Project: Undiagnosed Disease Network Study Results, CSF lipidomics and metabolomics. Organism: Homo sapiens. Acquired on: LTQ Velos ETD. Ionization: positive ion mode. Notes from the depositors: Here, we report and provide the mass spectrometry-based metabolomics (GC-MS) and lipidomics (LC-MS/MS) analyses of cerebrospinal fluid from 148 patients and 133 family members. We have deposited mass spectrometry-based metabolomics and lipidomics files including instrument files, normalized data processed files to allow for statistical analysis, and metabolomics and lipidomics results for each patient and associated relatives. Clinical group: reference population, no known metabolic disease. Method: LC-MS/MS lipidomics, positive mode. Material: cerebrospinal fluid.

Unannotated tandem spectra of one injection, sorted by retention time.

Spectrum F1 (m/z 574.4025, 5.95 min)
{peak 246.9626 I=4, peak 274.0891 I=4, peak 415.3243 I=5, peak 433.5206 I=5, peak 466.4115 I=5, peak 473.4261 I=7, peak 481.2292 I=100, peak 481.8936 I=15, peak 486.6878 I=14, peak 487.3150 I=6, peak 488.2653 I=19, peak 493.4117 I=4, peak 504.2446 I=6, peak 508.0846 I=7, peak 519.1712 I=6, peak 556.3841 I=8, peak 557.4855 I=5, peak 565.9927 I=14}

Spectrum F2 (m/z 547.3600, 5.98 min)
{peak 235.2975 I=5, peak 287.9299 I=4, peak 431.2114 I=5, peak 487.3047 I=100, peak 488.3000 I=25, peak 529.3763 I=23, peak 530.3797 I=14, peak 538.4755 I=4, peak 541.0361 I=12}

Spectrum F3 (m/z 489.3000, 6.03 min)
{peak 133.0850 I=6, peak 144.0882 I=5, peak 147.0917 I=4, peak 151.1763 I=4, peak 210.8201 I=4, peak 261.2120 I=4, peak 319.1075 I=10, peak 319.1633 I=5, peak 320.1144 I=11, peak 321.1167 I=12, peak 329.7336 I=4, peak 375.1658 I=19, peak 376.1773 I=57, peak 377.1797 I=100, peak 432.2384 I=9, peak 433.0938 I=5, peak 433.2435 I=22, peak 445.8463 I=4}

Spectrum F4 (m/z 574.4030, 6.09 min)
{peak 90.0633 I=7, peak 102.0679 I=19, peak 103.0389 I=5, peak 124.0810 I=12, peak 131.0708 I=4, peak 133.0863 I=100, peak 134.0908 I=6, peak 155.0995 I=9, peak 157.0383 I=4, peak 175.0957 I=5, peak 177.1128 I=30, peak 199.1256 I=5, peak 220.2672 I=4, peak 221.1404 I=5, peak 256.1017 I=4, peak 340.0606 I=4, peak 375.1770 I=5, peak 437.1648 I=4}

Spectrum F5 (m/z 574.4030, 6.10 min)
{peak 466.6728 I=6, peak 472.6823 I=8, peak 481.2000 I=100, peak 481.9230 I=30, peak 507.5789 I=9, peak 557.2958 I=4, peak 565.3542 I=11}

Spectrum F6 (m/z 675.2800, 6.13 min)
{peak 333.0846 I=5, peak 389.1475 I=12, peak 507.0944 I=10, peak 562.1622 I=10, peak 563.1569 I=73, peak 618.2255 I=12, peak 619.2198 I=100, peak 675.2839 I=39}

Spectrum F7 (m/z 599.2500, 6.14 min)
{peak 102.0678 I=3, peak 133.0864 I=16, peak 177.1127 I=8, peak 283.1103 I=5, peak 313.1211 I=24, peak 369.1840 I=14, peak 487.1294 I=10, peak 543.1927 I=100, peak 599.2556 I=71}

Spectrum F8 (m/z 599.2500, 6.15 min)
{peak 526.4554 I=6, peak 532.3300 I=100, peak 543.2259 I=92, peak 544.2384 I=5}

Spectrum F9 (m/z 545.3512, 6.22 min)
{peak 356.7119 I=16, peak 371.1337 I=9, peak 386.1562 I=7, peak 404.3979 I=10, peak 415.3405 I=19, peak 448.3481 I=11, peak 469.4102 I=8, peak 478.4808 I=10, peak 485.1805 I=10, peak 487.5530 I=68, peak 488.3209 I=16, peak 489.2751 I=25, peak 491.9954 I=100, peak 519.0892 I=9, peak 527.4550 I=27, peak 528.4999 I=14, peak 536.6824 I=38, peak 540.8809 I=27}

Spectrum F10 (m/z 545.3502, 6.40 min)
{peak 184.0794 I=100, peak 185.0678 I=17, peak 491.6751 I=4, peak 526.3687 I=32, peak 527.3700 I=84}

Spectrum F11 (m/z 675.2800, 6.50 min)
{peak 200.9899 I=5, peak 333.0847 I=14, peak 388.1544 I=3, peak 389.1476 I=18, peak 506.1001 I=4, peak 507.0935 I=23, peak 561.1597 I=4, peak 562.1625 I=16, peak 563.1569 I=100, peak 618.2255 I=10, peak 619.2198 I=70, peak 675.2842 I=16}

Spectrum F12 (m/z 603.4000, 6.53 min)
{peak 494.5654 I=6, peak 503.1147 I=100, peak 503.8378 I=15, peak 526.4932 I=9, peak 532.1733 I=94, peak 532.8645 I=4, peak 545.3447 I=6}

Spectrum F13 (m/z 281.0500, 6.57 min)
{peak 125.1465 I=6, peak 167.1604 I=5, peak 168.2055 I=6, peak 181.1874 I=11, peak 193.1829 I=10, peak 203.2185 I=6, peak 205.2428 I=7, peak 206.1567 I=12, peak 207.0980 I=18, peak 208.8555 I=5, peak 221.1371 I=29, peak 223.0819 I=15, peak 225.1606 I=5, peak 235.1614 I=13, peak 249.2766 I=8, peak 253.3134 I=7, peak 263.2446 I=100, peak 267.0249 I=10}

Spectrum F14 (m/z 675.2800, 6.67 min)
{peak 200.9898 I=6, peak 333.0845 I=14, peak 388.1533 I=3, peak 389.1475 I=18, peak 506.0996 I=4, peak 507.0935 I=22, peak 561.1594 I=5, peak 562.1624 I=17, peak 563.1567 I=100, peak 618.2252 I=12, peak 619.2196 I=71, peak 675.2835 I=14}

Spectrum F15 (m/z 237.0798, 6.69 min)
{peak 104.0575 I=16, peak 109.0888 I=9, peak 123.0815 I=9, peak 135.1472 I=4, peak 138.1228 I=9, peak 153.0811 I=6, peak 167.0593 I=4, peak 173.1499 I=5, peak 177.1730 I=14, peak 179.1319 I=19, peak 181.1843 I=7, peak 191.1885 I=17, peak 195.1830 I=14, peak 201.2259 I=12, peak 205.2048 I=6, peak 209.2410 I=17, peak 219.1374 I=100, peak 220.0971 I=6}

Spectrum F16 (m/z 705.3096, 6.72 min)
{peak 245.0773 I=4, peak 293.0199 I=3, peak 349.1042 I=62, peak 405.1152 I=38, peak 419.1850 I=68, peak 649.2995 I=100, peak 687.3779 I=4}

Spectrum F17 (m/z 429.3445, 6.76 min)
{peak 341.1164 I=5, peak 371.2916 I=100, peak 373.2201 I=4, peak 401.4492 I=7, peak 411.3044 I=6, peak 423.6783 I=6}

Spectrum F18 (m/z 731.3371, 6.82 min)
{peak 117.0913 I=3, peak 133.0862 I=17, peak 177.1122 I=3, peak 387.1500 I=8, peak 505.0915 I=6, peak 561.1598 I=44, peak 562.1611 I=6, peak 617.2209 I=100, peak 618.2239 I=17, peak 673.2835 I=62, peak 674.2883 I=12, peak 675.1390 I=7}

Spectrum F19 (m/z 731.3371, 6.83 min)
{peak 673.2517 I=100, peak 673.8721 I=4, peak 713.4188 I=10, peak 714.4541 I=6}

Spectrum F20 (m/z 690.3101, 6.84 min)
{peak 504.3302 I=7, peak 505.2776 I=10, peak 506.3011 I=6, peak 583.1899 I=7, peak 584.3082 I=4, peak 590.6078 I=7, peak 613.3495 I=4, peak 628.4507 I=3, peak 630.2787 I=4, peak 632.4482 I=3, peak 647.5043 I=5, peak 671.6081 I=8, peak 672.5021 I=100, peak 673.5109 I=81, peak 681.6730 I=5}

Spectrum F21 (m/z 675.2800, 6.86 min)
{peak 200.9897 I=6, peak 333.0843 I=15, peak 388.1532 I=3, peak 389.1474 I=18, peak 506.1006 I=4, peak 507.0934 I=22, peak 561.1602 I=4, peak 562.1622 I=17, peak 563.1567 I=100, peak 618.2253 I=11, peak 619.2195 I=72, peak 675.2834 I=14}

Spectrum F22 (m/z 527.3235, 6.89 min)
{peak 135.0328 I=3, peak 191.1283 I=55, peak 398.1040 I=47, peak 454.0776 I=47, peak 508.7730 I=3, peak 510.1797 I=100}

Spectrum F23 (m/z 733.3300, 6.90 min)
{peak 301.1680 I=7, peak 547.4189 I=21, peak 583.3087 I=5, peak 595.4343 I=8, peak 603.5022 I=5, peak 605.0437 I=7, peak 627.1909 I=12, peak 672.5609 I=6, peak 673.6058 I=22, peak 674.4282 I=29, peak 675.4219 I=74, peak 677.5078 I=7, peak 697.6500 I=6, peak 701.5333 I=5, peak 714.9620 I=13, peak 715.6078 I=100, peak 716.6327 I=44, peak 724.8228 I=5}

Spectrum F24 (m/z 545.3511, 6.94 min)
{peak 297.2578 I=8, peak 345.2350 I=15, peak 441.3587 I=12, peak 443.2118 I=10, peak 457.1630 I=8, peak 467.8673 I=10, peak 469.3797 I=9, peak 471.3889 I=9, peak 473.3342 I=32, peak 485.1714 I=45, peak 487.2981 I=20, peak 489.1581 I=10, peak 499.2797 I=9, peak 509.2715 I=18, peak 510.3618 I=10, peak 527.2010 I=100, peak 528.3109 I=30, peak 539.2123 I=30}

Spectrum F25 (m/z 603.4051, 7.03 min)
{peak 91.0777 I=32, peak 107.9669 I=74, peak 130.9918 I=24, peak 133.0865 I=92, peak 179.9266 I=27, peak 181.0815 I=31, peak 273.1810 I=100, peak 357.9164 I=32, peak 475.1237 I=31, peak 527.3344 I=28, peak 529.1986 I=31}

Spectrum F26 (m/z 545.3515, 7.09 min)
{peak 260.9970 I=20, peak 317.0736 I=14, peak 413.1377 I=13, peak 437.6987 I=48, peak 438.4659 I=37, peak 457.2758 I=11, peak 485.2873 I=55, peak 487.2921 I=38, peak 489.2820 I=62, peak 500.8832 I=12, peak 503.0368 I=12, peak 509.3445 I=24, peak 513.3346 I=14, peak 515.0993 I=14, peak 526.5667 I=23, peak 527.3423 I=100, peak 528.2717 I=35, peak 536.2001 I=13}

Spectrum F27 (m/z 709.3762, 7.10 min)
{peak 117.0472 I=17, peak 160.9832 I=20, peak 184.0736 I=63, peak 219.1764 I=40, peak 259.1690 I=26, peak 311.2119 I=20, peak 327.0053 I=19, peak 386.1673 I=19, peak 504.3508 I=18, peak 507.1788 I=26, peak 544.1746 I=20, peak 597.1163 I=67, peak 653.1806 I=100, peak 677.4017 I=26}

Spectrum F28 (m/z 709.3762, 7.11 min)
{peak 481.2484 I=28, peak 507.3174 I=10, peak 577.3465 I=14, peak 591.3003 I=11, peak 594.6887 I=10, peak 621.3811 I=18, peak 633.5137 I=11, peak 649.3832 I=36, peak 650.3817 I=9, peak 651.4110 I=42, peak 652.6268 I=10, peak 653.2460 I=100, peak 665.5943 I=21, peak 673.3080 I=21, peak 677.5598 I=26, peak 691.3838 I=84, peak 692.4417 I=42, peak 700.9532 I=11}

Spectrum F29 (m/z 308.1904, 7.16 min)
{peak 129.0728 I=6, peak 171.1264 I=8, peak 176.1047 I=14, peak 218.1202 I=8, peak 267.1669 I=100, peak 285.1219 I=16, peak 290.2118 I=8}

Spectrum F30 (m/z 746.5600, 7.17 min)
{peak 547.3158 I=100, peak 687.3979 I=24, peak 690.2501 I=3, peak 691.1982 I=5, peak 729.4894 I=18}

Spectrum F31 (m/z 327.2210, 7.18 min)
{peak 98.9754 I=3, peak 115.0869 I=5, peak 267.1640 I=100, peak 268.1676 I=17, peak 285.1746 I=47, peak 286.1781 I=8}

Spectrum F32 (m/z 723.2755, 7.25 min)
{peak 189.0318 I=6, peak 245.0948 I=15, peak 248.9856 I=4, peak 311.0013 I=31, peak 367.0640 I=100, peak 381.0796 I=10, peak 423.1270 I=6, peak 437.1425 I=62, peak 611.1511 I=6, peak 667.2148 I=10, peak 723.2776 I=5}

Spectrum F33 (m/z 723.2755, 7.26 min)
{peak 367.0447 I=23, peak 423.0898 I=9, peak 437.1321 I=20, peak 611.1279 I=4, peak 667.2269 I=100, peak 705.3993 I=3}

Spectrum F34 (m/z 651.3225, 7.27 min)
{peak 203.1221 I=4, peak 219.1359 I=40, peak 593.3261 I=4, peak 595.2126 I=100}

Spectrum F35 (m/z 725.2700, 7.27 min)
{peak 189.0317 I=6, peak 245.0946 I=18, peak 250.9821 I=4, peak 311.0012 I=6, peak 312.0042 I=3, peak 312.9980 I=30, peak 367.0640 I=16, peak 368.0673 I=15, peak 369.0608 I=100, peak 383.0766 I=10, peak 425.1243 I=5, peak 437.1421 I=7, peak 438.1460 I=10, peak 439.1393 I=62, peak 613.1493 I=6, peak 669.2119 I=10, peak 725.2754 I=5}

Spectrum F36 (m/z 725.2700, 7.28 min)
{peak 368.1019 I=3, peak 369.0666 I=23, peak 425.1481 I=9, peak 438.1829 I=4, peak 439.1314 I=19, peak 613.1676 I=5, peak 667.4370 I=4, peak 668.3890 I=22, peak 669.2802 I=100, peak 708.3672 I=7}

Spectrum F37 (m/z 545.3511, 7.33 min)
{peak 146.9824 I=85, peak 147.9858 I=5, peak 339.2908 I=28, peak 340.2942 I=24, peak 357.1234 I=4, peak 485.2656 I=37, peak 486.2689 I=40, peak 489.2183 I=100}

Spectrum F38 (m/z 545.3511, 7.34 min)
{peak 485.3160 I=100, peak 486.3145 I=92, peak 489.2232 I=69, peak 527.3818 I=5}

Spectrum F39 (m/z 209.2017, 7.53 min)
{peak 100.1322 I=10, peak 109.1193 I=4, peak 113.1373 I=4, peak 121.0865 I=4, peak 124.0308 I=4, peak 135.0760 I=5, peak 137.1180 I=3, peak 149.0898 I=36, peak 151.0064 I=16, peak 153.1986 I=11, peak 163.2005 I=7, peak 166.1811 I=6, peak 167.1004 I=31, peak 177.1808 I=4, peak 182.2100 I=36, peak 191.1029 I=100, peak 192.2350 I=17}

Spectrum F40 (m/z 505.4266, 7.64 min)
{peak 146.1121 I=26, peak 159.0817 I=23, peak 163.0167 I=19, peak 176.1240 I=18, peak 188.0716 I=27, peak 189.0772 I=29, peak 205.1494 I=52, peak 375.1762 I=22, peak 376.1754 I=53, peak 400.9866 I=23, peak 411.2104 I=100, peak 415.3500 I=55, peak 418.9981 I=21, peak 432.2404 I=39, peak 445.2712 I=83, peak 446.2772 I=32, peak 487.4138 I=20, peak 488.3008 I=20}

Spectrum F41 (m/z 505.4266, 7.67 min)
{peak 411.2503 I=6, peak 445.2551 I=8, peak 446.3778 I=4, peak 447.4006 I=100, peak 461.2550 I=3, peak 469.3975 I=4, peak 487.3327 I=28, peak 488.3340 I=50}

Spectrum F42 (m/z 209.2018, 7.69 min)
{peak 100.1091 I=13, peak 111.1495 I=4, peak 113.1395 I=4, peak 121.1604 I=8, peak 124.1458 I=4, peak 135.1610 I=10, peak 139.0686 I=22, peak 149.0293 I=29, peak 151.1777 I=11, peak 152.1736 I=14, peak 153.1661 I=10, peak 163.1829 I=7, peak 167.0659 I=28, peak 182.2317 I=38, peak 191.1001 I=100, peak 192.1344 I=20}

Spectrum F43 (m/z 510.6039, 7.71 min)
{peak 133.0847 I=6, peak 134.0909 I=5, peak 150.0859 I=4, peak 162.1114 I=9, peak 163.1175 I=51, peak 164.1236 I=35, peak 191.0905 I=40, peak 192.0964 I=100, peak 193.1023 I=39, peak 210.1295 I=63, peak 211.1338 I=4, peak 255.2330 I=8}

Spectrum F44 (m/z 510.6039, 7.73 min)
{peak 162.1357 I=4, peak 163.1426 I=12, peak 164.1181 I=3, peak 191.1101 I=18, peak 192.1024 I=37, peak 193.0667 I=15, peak 209.1342 I=7, peak 210.1390 I=100, peak 211.0897 I=7, peak 464.5636 I=34, peak 492.5709 I=57, peak 493.3638 I=10}

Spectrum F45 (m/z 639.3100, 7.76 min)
{peak 337.0257 I=3, peak 338.0286 I=4, peak 393.0884 I=5, peak 394.0914 I=8, peak 395.0930 I=7, peak 526.1854 I=16, peak 527.1880 I=31, peak 582.2487 I=28, peak 583.2511 I=100, peak 639.3146 I=15}

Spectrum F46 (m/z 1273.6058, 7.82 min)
{peak 152.0265 I=4, peak 213.1783 I=4, peak 297.0065 I=4, peak 311.0218 I=3, peak 386.9008 I=4, peak 390.3749 I=4, peak 393.0888 I=9, peak 413.0319 I=5, peak 428.7063 I=4, peak 459.4120 I=4, peak 515.1049 I=5, peak 525.1841 I=23, peak 581.2451 I=100, peak 637.3082 I=19, peak 911.3373 I=4, peak 1005.2623 I=4, peak 1085.8672 I=4, peak 1224.9438 I=3}

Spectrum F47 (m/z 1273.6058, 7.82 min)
{peak 525.1580 I=11, peak 581.2292 I=37, peak 637.2773 I=100}

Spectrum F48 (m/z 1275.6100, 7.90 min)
{peak 469.1965 I=4, peak 525.2591 I=10, peak 526.1858 I=11, peak 527.1624 I=4, peak 581.2454 I=29, peak 582.2495 I=34, peak 583.2251 I=16, peak 637.3092 I=60, peak 638.3314 I=100, peak 639.2852 I=64}

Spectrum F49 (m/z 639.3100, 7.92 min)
{peak 337.0247 I=3, peak 338.0281 I=3, peak 393.0877 I=5, peak 394.0907 I=8, peak 395.0925 I=7, peak 526.1849 I=15, peak 527.1874 I=29, peak 582.2482 I=25, peak 583.2505 I=100, peak 639.3141 I=14}

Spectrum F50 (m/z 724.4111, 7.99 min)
{peak 195.2187 I=15, peak 472.2081 I=22, peak 568.1866 I=15, peak 608.9759 I=25, peak 621.3597 I=26, peak 633.6713 I=18, peak 637.3636 I=22, peak 664.3940 I=32, peak 665.7031 I=32, peak 666.5549 I=16, peak 675.3907 I=19, peak 681.3247 I=17, peak 686.3325 I=34, peak 690.4942 I=17, peak 694.4816 I=22, peak 705.7941 I=34, peak 706.5137 I=100, peak 707.4156 I=71}

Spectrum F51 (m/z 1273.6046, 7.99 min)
{peak 525.2339 I=12, peak 581.2109 I=37, peak 637.2768 I=100}

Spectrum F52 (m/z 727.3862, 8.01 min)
{peak 313.1220 I=5, peak 369.1842 I=36, peak 557.2087 I=19, peak 613.2719 I=85, peak 614.2743 I=10, peak 669.3344 I=100, peak 670.3384 I=13, peak 727.3963 I=5}

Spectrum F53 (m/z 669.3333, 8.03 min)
{peak 181.0271 I=19, peak 189.0322 I=3, peak 245.0954 I=8, peak 283.1111 I=13, peak 313.1219 I=32, peak 314.1255 I=3, peak 339.1740 I=3, peak 369.1849 I=100, peak 370.1880 I=14, peak 383.2006 I=3, peak 501.1473 I=4, peak 557.2095 I=53, peak 558.2131 I=10, peak 613.2727 I=89, peak 614.2770 I=21, peak 669.3363 I=40}

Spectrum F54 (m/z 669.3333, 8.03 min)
{peak 369.2884 I=12, peak 557.3088 I=11, peak 613.3514 I=100, peak 614.1637 I=3}

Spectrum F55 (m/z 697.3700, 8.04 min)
{peak 612.4026 I=5, peak 621.4497 I=3, peak 625.9226 I=6, peak 637.3124 I=100, peak 638.4147 I=9, peak 639.3600 I=5, peak 641.3823 I=3, peak 653.0280 I=3, peak 655.3982 I=5, peak 659.3884 I=3, peak 678.9017 I=6, peak 679.5796 I=12, peak 680.4770 I=6, peak 689.1050 I=10}

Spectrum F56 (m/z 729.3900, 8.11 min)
{peak 283.1139 I=6, peak 313.1209 I=7, peak 314.1283 I=7, peak 369.1844 I=30, peak 370.1879 I=32, peak 371.1873 I=8, peak 407.8861 I=5, peak 503.7336 I=6, peak 544.2147 I=6, peak 557.2027 I=11, peak 558.2111 I=16, peak 559.2008 I=5, peak 613.2676 I=27, peak 614.2742 I=94, peak 615.2766 I=38, peak 669.3292 I=17, peak 670.3378 I=100, peak 671.3422 I=59}

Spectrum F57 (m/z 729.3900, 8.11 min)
{peak 669.4528 I=21, peak 670.4175 I=100, peak 671.3848 I=20}

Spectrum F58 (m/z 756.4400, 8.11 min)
{peak 133.0866 I=7, peak 177.1118 I=4, peak 286.8622 I=3, peak 360.1380 I=3, peak 369.1835 I=15, peak 431.7837 I=3, peak 472.8392 I=3, peak 557.2040 I=10, peak 613.2720 I=45, peak 622.7037 I=3, peak 669.3357 I=100, peak 728.0898 I=3, peak 756.4374 I=14}

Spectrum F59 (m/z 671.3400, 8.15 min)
{peak 181.0268 I=35, peak 182.0303 I=8, peak 245.0950 I=9, peak 283.1107 I=14, peak 284.1141 I=11, peak 313.1213 I=31, peak 314.1248 I=29, peak 315.1271 I=8, peak 369.1845 I=70, peak 370.1875 I=100, peak 371.1902 I=34, peak 557.2086 I=14, peak 558.2127 I=58, peak 559.2149 I=34, peak 613.2711 I=9, peak 614.2755 I=79, peak 615.2775 I=57, peak 671.3405 I=27}

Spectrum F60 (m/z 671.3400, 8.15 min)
{peak 369.2401 I=4, peak 370.2227 I=6, peak 558.2651 I=4, peak 613.6691 I=21, peak 614.4385 I=100, peak 615.2680 I=51}

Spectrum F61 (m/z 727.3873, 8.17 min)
{peak 112.9038 I=4, peak 164.1347 I=4, peak 286.2331 I=3, peak 286.2462 I=4, peak 369.1834 I=29, peak 468.9175 I=5, peak 506.4527 I=4, peak 525.1541 I=4, peak 544.4528 I=4, peak 557.2089 I=19, peak 594.5452 I=4, peak 613.2715 I=78, peak 652.6964 I=4, peak 669.3354 I=100}

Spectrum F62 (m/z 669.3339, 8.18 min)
{peak 181.0267 I=18, peak 189.0317 I=3, peak 245.0946 I=8, peak 283.1104 I=12, peak 313.1212 I=30, peak 339.1734 I=3, peak 369.1841 I=100, peak 383.1996 I=4, peak 501.1465 I=4, peak 557.2081 I=56, peak 613.2712 I=100, peak 669.3345 I=46}

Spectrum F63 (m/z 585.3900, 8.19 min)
{peak 133.0864 I=100, peak 134.0900 I=15, peak 165.9071 I=3, peak 177.1129 I=31, peak 178.1154 I=4, peak 219.1752 I=85, peak 220.1784 I=97, peak 221.1816 I=37, peak 283.1768 I=6, peak 306.6957 I=3, peak 327.2008 I=5, peak 349.9692 I=3, peak 371.2288 I=25, peak 372.2319 I=16, peak 558.1991 I=5}

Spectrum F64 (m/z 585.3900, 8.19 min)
{peak 219.1710 I=92, peak 220.1560 I=100, peak 221.1503 I=38, peak 371.1990 I=51, peak 372.1877 I=13, peak 512.1491 I=4, peak 567.3373 I=23, peak 568.3757 I=14}

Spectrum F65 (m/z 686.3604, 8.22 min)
{peak 468.2006 I=7, peak 669.3378 I=100}

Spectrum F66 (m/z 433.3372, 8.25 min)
{peak 134.0909 I=4, peak 136.1064 I=4, peak 162.1112 I=19, peak 163.0957 I=4, peak 163.1174 I=65, peak 164.1013 I=4, peak 190.1062 I=4, peak 191.1125 I=9, peak 192.0965 I=4, peak 204.0998 I=6, peak 205.1060 I=100, peak 206.1120 I=95, peak 223.1389 I=62, peak 372.3107 I=6, peak 373.3167 I=23, peak 415.3303 I=4}

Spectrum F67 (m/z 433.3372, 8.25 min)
{peak 205.1916 I=14, peak 206.1327 I=11, peak 223.1566 I=100, peak 372.3951 I=6, peak 373.3408 I=16, peak 400.4181 I=25, peak 401.3565 I=60, peak 414.3920 I=10, peak 415.3546 I=15}

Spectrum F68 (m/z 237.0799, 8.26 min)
{peak 109.1154 I=7, peak 113.1154 I=5, peak 123.1600 I=8, peak 138.1423 I=4, peak 179.1470 I=6, peak 209.1057 I=7, peak 219.2015 I=100, peak 220.1583 I=3}

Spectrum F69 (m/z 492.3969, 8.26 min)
{peak 163.0160 I=39, peak 210.0113 I=27, peak 293.8529 I=19, peak 309.9231 I=21, peak 311.2953 I=24, peak 433.2725 I=100}

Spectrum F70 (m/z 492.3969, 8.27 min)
{peak 253.1869 I=16, peak 282.2805 I=10, peak 361.1583 I=13, peak 362.1924 I=18, peak 373.4579 I=10, peak 415.5014 I=11, peak 429.3405 I=19, peak 432.2806 I=44, peak 433.2795 I=74, peak 434.3374 I=63, peak 446.4818 I=14, peak 447.4296 I=37, peak 449.5197 I=15, peak 457.2336 I=16, peak 473.3768 I=49, peak 474.4218 I=100, peak 475.3061 I=86, peak 483.7050 I=16}

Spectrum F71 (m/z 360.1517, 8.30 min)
{peak 132.9605 I=41, peak 150.0438 I=100, peak 250.2264 I=3, peak 287.1596 I=9, peak 300.2262 I=9, peak 302.1848 I=6, peak 311.1209 I=16, peak 312.2552 I=11, peak 315.2215 I=5, peak 325.1972 I=6, peak 328.2410 I=37, peak 342.3894 I=17, peak 343.1584 I=60}

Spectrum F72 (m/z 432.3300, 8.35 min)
{peak 120.0724 I=17, peak 166.1040 I=83, peak 204.0827 I=8, peak 205.1039 I=16, peak 222.1252 I=100, peak 372.3482 I=17, peak 386.4198 I=11, peak 399.3976 I=13, peak 400.3234 I=65, peak 413.3983 I=6, peak 414.3581 I=39, peak 415.2688 I=7, peak 432.3247 I=5}

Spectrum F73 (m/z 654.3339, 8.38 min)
{peak 596.4105 I=3, peak 598.3320 I=5, peak 637.2664 I=100}

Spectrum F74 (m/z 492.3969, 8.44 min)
{peak 403.0449 I=17, peak 415.2903 I=16, peak 419.2286 I=20, peak 429.4229 I=15, peak 431.4718 I=16, peak 432.2882 I=38, peak 433.2636 I=48, peak 434.2577 I=24, peak 435.0040 I=19, peak 439.2369 I=19, peak 446.2696 I=18, peak 447.3077 I=95, peak 456.3475 I=31, peak 457.1939 I=38, peak 473.6837 I=35, peak 474.4108 I=75, peak 475.2265 I=100, peak 483.4782 I=66}
